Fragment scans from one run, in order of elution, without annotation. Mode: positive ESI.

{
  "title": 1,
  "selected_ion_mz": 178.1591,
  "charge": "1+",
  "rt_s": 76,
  "MZ": [178.1590,172.9535,154.9062,149.1196,131.9740,119.0491,91.0542,88.0216],
  "I": [999,12,10,12,17,114,55,43]
}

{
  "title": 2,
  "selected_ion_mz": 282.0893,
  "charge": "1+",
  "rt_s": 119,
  "MZ": [282.0898,227.2164,214.1160,207.0428,206.0392,159.0105,158.0071,125.0909,124.0870,109.0479,108.0443,93.0529,92.0497],
  "I": [999,16,84,471,517,173,205,221,285,163,106,16,26]
}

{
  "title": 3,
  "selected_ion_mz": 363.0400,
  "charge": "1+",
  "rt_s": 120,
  "MZ": [363.0446,353.0597,335.0486,324.6639,255.7582,226.0507,208.0400,184.1333,180.0450,78.0251],
  "I": [321,999,375,33,32,62,188,31,54,27]
}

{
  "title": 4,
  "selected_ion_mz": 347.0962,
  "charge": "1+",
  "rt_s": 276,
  "MZ": [347.0961,301.1091,232.0201,186.0322,185.0604,185.0245,170.0374,169.0292,153.0525,113.9745,95.0470,83.0105,80.9478],
  "I": [999,24,199,565,17,135,286,17,49,22,36,19,15]
}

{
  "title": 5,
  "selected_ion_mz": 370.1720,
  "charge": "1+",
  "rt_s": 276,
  "MZ": [161.0632,105.0005,77.0059],
  "I": [182,999,161]
}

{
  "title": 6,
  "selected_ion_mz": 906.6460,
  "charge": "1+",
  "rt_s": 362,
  "MZ": [233.1900,177.1273,121.0648],
  "I": [999,601,127]
}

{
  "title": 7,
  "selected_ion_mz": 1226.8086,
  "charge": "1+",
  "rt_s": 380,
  "MZ": [259.1691,219.1749,219.1023,203.1069],
  "I": [999,106,41,133]
}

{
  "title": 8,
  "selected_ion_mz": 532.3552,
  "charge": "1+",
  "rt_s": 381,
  "MZ": [532.3535,487.2968,431.2318,375.1723,349.9583,319.1100,263.0472,150.9515],
  "I": [319,234,474,999,37,401,215,39]
}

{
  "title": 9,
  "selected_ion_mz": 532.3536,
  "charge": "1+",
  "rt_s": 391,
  "MZ": [532.3538,487.2963,431.2366,375.1723,319.1097,263.0464,105.0003,100.0538],
  "I": [123,279,440,999,503,204,58,50]
}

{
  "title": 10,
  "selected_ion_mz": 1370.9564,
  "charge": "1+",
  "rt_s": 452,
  "MZ": [1166.5065,839.7290,709.5056,664.4586,663.4533,608.3926,607.3910,552.3311,551.3290,496.2696,495.2651,440.2078,439.2039,384.1441,383.1401,327.0774,288.8493,224.2652],
  "I": [44,37,48,606,785,378,482,338,465,580,999,341,653,69,268,125,40,42]
}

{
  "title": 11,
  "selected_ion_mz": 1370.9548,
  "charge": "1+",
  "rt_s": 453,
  "MZ": [708.5096,663.4532,663.3405,607.3915,551.3282,495.2655,439.2031,383.1400,327.0795],
  "I": [67,837,30,658,549,999,460,179,62]
}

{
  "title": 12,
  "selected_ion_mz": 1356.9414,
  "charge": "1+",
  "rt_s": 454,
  "MZ": [663.4540,607.3922,551.3281,495.2655,439.2035,404.0374,383.1412,278.9414,215.0851,205.9469,187.1913,166.2036,107.9196,75.0668,75.0184],
  "I": [915,567,635,999,418,37,131,31,33,32,33,30,38,26,28]
}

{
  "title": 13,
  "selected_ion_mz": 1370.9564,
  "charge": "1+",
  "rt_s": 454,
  "MZ": [769.1733,709.5051,708.5076,664.4561,664.3458,663.4534,608.3961,607.3913,552.3309,551.3289,496.2683,495.2654,440.2068,439.2032,439.1430,384.1443,383.1395,327.0772],
  "I": [24,29,38,714,32,696,361,484,338,419,534,999,247,596,26,112,276,45]
}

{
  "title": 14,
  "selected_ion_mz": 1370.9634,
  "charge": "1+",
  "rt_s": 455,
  "MZ": [708.5081,663.4546,607.3911,551.3286,495.2656,439.2032,383.1418,327.0785],
  "I": [56,780,523,490,999,501,226,74]
}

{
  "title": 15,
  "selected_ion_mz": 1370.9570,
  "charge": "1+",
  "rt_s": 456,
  "MZ": [1137.8224,1137.5747,663.4541,607.3908,551.3281,495.2659,439.2034,383.1404,327.0788,282.2524],
  "I": [21,21,640,391,475,999,428,164,77,21]
}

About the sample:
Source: Cucumis melo
Acquired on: q-exactive
Time: 45 days plant
Material: root
Treatment: untreated seeds (control)
Project: Bacterized plants 2 - control and 3610
